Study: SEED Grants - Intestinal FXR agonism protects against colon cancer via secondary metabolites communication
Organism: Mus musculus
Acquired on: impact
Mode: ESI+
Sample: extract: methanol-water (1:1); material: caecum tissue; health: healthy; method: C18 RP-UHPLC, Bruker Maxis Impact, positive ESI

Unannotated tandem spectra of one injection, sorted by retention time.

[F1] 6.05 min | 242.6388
[162.056,0.021],
[163.064,0.022],
[182.094,0.056],
[183.102,0.049],
[196.112,0.121],
[197.118,1.000],
[198.121,0.134],
[211.134,0.096],
[212.140,0.036],
[218.081,0.028]

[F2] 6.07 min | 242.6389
[98.053,0.034],
[155.080,0.030],
[162.059,0.029],
[163.062,0.083],
[166.075,0.023],
[167.083,0.027],
[181.086,0.039],
[182.098,0.046],
[188.102,0.027],
[196.111,0.173],
[197.080,0.024],
[197.118,1.000],
[198.122,0.113],
[211.133,0.085],
[212.137,0.031],
[214.122,0.031]

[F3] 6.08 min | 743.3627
[111.117,0.072],
[182.101,0.101],
[184.110,0.096],
[198.126,0.068],
[199.106,0.206],
[200.108,0.097],
[215.138,0.070],
[224.047,0.069],
[231.079,0.076],
[285.149,0.064],
[452.218,0.151],
[453.227,0.170],
[454.231,1.000],
[455.238,0.267],
[456.225,0.073],
[469.220,0.156],
[470.230,0.335],
[471.278,0.095]

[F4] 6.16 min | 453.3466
[81.070,0.041],
[95.084,0.027],
[109.102,0.046],
[121.104,0.031],
[132.102,0.039],
[140.074,0.031],
[145.099,0.024],
[147.119,0.026],
[149.128,0.063],
[173.129,0.030],
[175.122,1.000],
[176.126,0.109],
[183.105,0.115],
[191.144,0.024],
[197.119,0.053],
[215.143,0.026],
[279.230,0.061],
[397.312,0.034]

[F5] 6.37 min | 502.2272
[182.096,0.029],
[183.102,0.281],
[184.103,0.029],
[214.067,0.070],
[228.084,0.072],
[229.090,1.000],
[230.093,0.136],
[231.088,0.026]

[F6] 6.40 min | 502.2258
[182.095,0.039],
[183.102,0.277],
[184.105,0.043],
[214.067,0.062],
[228.083,0.095],
[229.090,1.000],
[230.092,0.141],
[231.087,0.038]

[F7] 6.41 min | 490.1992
[183.105,0.037],
[197.122,0.028],
[211.127,0.024],
[216.057,0.118],
[217.063,1.000],
[218.066,0.132],
[219.062,0.213]

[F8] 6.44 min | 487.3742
[88.970,0.079],
[132.104,0.246],
[133.099,0.079],
[182.096,0.105],
[183.103,0.277],
[184.110,0.101],
[186.123,0.069],
[195.105,0.141],
[196.107,0.108],
[197.118,1.000],
[198.122,0.265],
[304.219,0.076],
[310.854,0.066],
[469.132,0.063],
[483.261,0.086],
[485.305,0.094],
[485.354,0.088],
[487.374,0.394]

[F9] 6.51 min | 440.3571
[84.967,0.059],
[123.125,0.059],
[133.089,0.115],
[167.092,0.070],
[183.107,0.073],
[196.111,0.139],
[197.117,1.000],
[198.119,0.101],
[199.111,0.070],
[207.079,0.055],
[211.134,0.292],
[219.120,0.058],
[251.793,0.072],
[255.201,0.063],
[281.153,0.058],
[283.171,0.118],
[300.115,0.056],
[324.271,0.061]

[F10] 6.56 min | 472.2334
[182.096,0.108],
[183.103,1.000],
[184.105,0.118],
[197.118,0.039]

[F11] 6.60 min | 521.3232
[87.026,0.096],
[123.117,0.090],
[130.997,0.072],
[133.030,0.164],
[150.058,0.150],
[157.059,0.228],
[179.037,0.211],
[183.107,0.126],
[184.074,0.369],
[211.132,0.137],
[231.176,0.082],
[239.235,0.075],
[256.263,1.000],
[298.278,0.084],
[371.268,0.089],
[388.288,0.142],
[398.269,0.073],
[427.284,0.075]

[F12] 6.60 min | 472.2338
[123.119,0.062],
[125.095,0.047],
[148.083,0.045],
[182.098,0.107],
[183.102,1.000],
[184.105,0.065],
[196.080,0.048],
[197.115,0.160],
[198.100,0.052],
[198.121,0.084],
[239.185,0.057],
[291.135,0.044],
[299.236,0.046],
[332.166,0.045],
[361.251,0.052],
[368.313,0.049],
[388.882,0.045],
[424.221,0.048]

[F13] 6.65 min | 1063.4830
[196.113,0.047],
[197.118,0.406],
[198.125,0.045],
[210.128,0.145],
[211.134,1.000],
[212.135,0.181],
[482.250,0.041],
[709.387,0.116],
[710.391,0.351],
[711.394,0.178],
[712.397,0.043],
[982.512,0.038],
[983.533,0.177],
[984.537,0.124],
[985.535,0.047]

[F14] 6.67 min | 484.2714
[182.096,0.035],
[183.099,0.035],
[196.113,0.115],
[197.118,1.000],
[198.120,0.171],
[313.274,0.037]

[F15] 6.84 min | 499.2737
[123.118,0.045],
[129.055,0.046],
[145.097,0.048],
[175.114,0.078],
[183.102,0.073],
[197.118,0.443],
[198.122,0.067],
[199.078,0.077],
[210.128,0.152],
[211.134,1.000],
[212.138,0.287],
[223.037,0.044],
[363.204,0.065],
[373.236,0.045],
[438.459,0.045],
[460.497,0.059],
[482.255,0.159],
[483.262,0.051]

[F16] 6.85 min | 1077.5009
[210.128,0.085],
[211.134,1.000],
[212.137,0.134],
[482.259,0.043],
[724.406,0.137],
[725.412,0.058],
[996.533,0.023],
[997.539,0.146],
[998.545,0.062],
[999.547,0.037]

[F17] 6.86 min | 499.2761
[171.022,0.052],
[174.090,0.050],
[181.115,0.054],
[187.150,0.058],
[191.103,0.057],
[197.119,0.258],
[197.151,0.058],
[198.122,0.074],
[202.167,0.058],
[210.129,0.350],
[211.133,1.000],
[283.154,0.065],
[303.232,0.052],
[308.177,0.051],
[313.267,0.076],
[379.117,0.055],
[481.245,0.091],
[482.248,0.177]

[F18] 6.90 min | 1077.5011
[210.130,0.125],
[211.133,1.000],
[212.138,0.087],
[482.255,0.047],
[483.258,0.023],
[723.396,0.028],
[724.403,0.161],
[725.407,0.058],
[996.543,0.020],
[997.540,0.124],
[998.545,0.099],
[999.560,0.034]

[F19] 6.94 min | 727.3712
[182.106,0.073],
[198.101,0.045],
[199.108,0.125],
[326.146,0.038],
[344.163,0.033],
[453.225,0.167],
[454.233,1.000],
[455.237,0.358],
[456.240,0.049],
[599.284,0.021]

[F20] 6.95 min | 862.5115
[183.101,0.412],
[197.117,0.240],
[199.099,0.964],
[200.100,0.138],
[201.115,0.136],
[211.132,0.156],
[227.144,0.168],
[319.244,0.172],
[335.238,0.406],
[337.253,1.000],
[338.255,0.141],
[535.339,0.390],
[536.343,0.171],
[551.335,0.146],
[553.353,0.380],
[554.353,0.143],
[808.479,0.286],
[809.478,0.218]

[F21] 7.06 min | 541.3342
[123.045,0.047],
[127.077,0.044],
[139.144,0.042],
[196.114,0.123],
[197.118,1.000],
[198.123,0.183],
[200.037,0.049],
[210.126,0.054],
[211.131,0.111],
[213.101,0.041],
[213.999,0.041],
[295.103,0.045],
[303.011,0.044],
[359.008,0.044],
[361.131,0.044],
[437.241,0.042],
[527.335,0.054],
[541.333,0.928]

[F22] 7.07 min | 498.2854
[196.112,0.051],
[197.118,0.485],
[198.122,0.077],
[210.127,0.078],
[211.134,1.000],
[212.137,0.154],
[483.262,0.020],
[498.285,0.331]

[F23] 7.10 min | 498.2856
[196.112,0.072],
[197.118,0.529],
[198.122,0.074],
[210.128,0.111],
[211.134,1.000],
[212.137,0.155],
[498.285,0.280]

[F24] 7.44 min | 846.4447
[183.102,0.068],
[184.106,0.053],
[196.111,0.114],
[197.117,1.000],
[198.120,0.196],
[199.128,0.039],
[211.141,0.033],
[248.106,0.029]

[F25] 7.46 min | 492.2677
[177.162,0.023],
[182.096,0.042],
[183.102,0.485],
[184.105,0.046],
[195.102,0.188],
[196.109,0.082],
[197.118,0.379],
[198.119,0.055],
[207.137,0.029],
[210.127,0.114],
[211.134,1.000],
[212.137,0.279],
[217.213,0.020],
[269.138,0.035],
[442.258,0.020],
[482.255,0.046]

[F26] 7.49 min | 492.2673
[123.120,0.076],
[173.148,0.087],
[182.095,0.118],
[183.054,0.073],
[183.104,0.296],
[184.105,0.125],
[191.093,0.072],
[195.099,0.323],
[196.107,0.101],
[197.118,0.287],
[211.133,1.000],
[212.134,0.249],
[235.189,0.071],
[333.860,0.085],
[355.703,0.105],
[356.200,0.081],
[358.296,0.079],
[414.323,0.087]

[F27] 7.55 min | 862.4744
[168.080,0.031],
[197.120,0.210],
[210.126,0.053],
[211.101,0.031],
[211.133,1.000],
[212.135,0.152],
[250.112,0.058],
[299.172,0.036],
[299.912,0.029],
[314.094,0.030],
[331.303,0.035],
[398.214,0.039],
[430.680,0.031],
[449.434,0.032],
[485.326,0.031],
[511.212,0.155],
[518.249,0.029],
[545.183,0.032]

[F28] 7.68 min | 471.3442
[140.987,0.062],
[149.137,0.061],
[159.076,0.050],
[183.034,0.051],
[183.104,0.285],
[197.119,0.084],
[199.060,0.091],
[202.020,0.071],
[207.209,0.058],
[214.028,0.074],
[239.190,0.053],
[245.154,0.050],
[305.104,0.063],
[321.270,0.115],
[322.280,0.100],
[322.308,0.061],
[375.267,0.052],
[471.342,1.000]

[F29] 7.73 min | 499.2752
[195.101,0.023],
[196.111,0.041],
[197.117,0.405],
[198.122,0.061],
[210.127,0.183],
[211.134,1.000],
[212.137,0.186],
[362.704,0.023],
[482.254,0.189],
[483.260,0.037]

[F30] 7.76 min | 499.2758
[93.073,0.024],
[109.100,0.024],
[159.077,0.025],
[195.101,0.027],
[196.117,0.038],
[197.117,0.489],
[198.123,0.083],
[209.121,0.029],
[210.128,0.154],
[211.133,1.000],
[212.139,0.084],
[251.128,0.026],
[447.350,0.024],
[481.254,0.031],
[482.251,0.116],
[483.253,0.029],
[497.323,0.024],
[497.352,0.035]
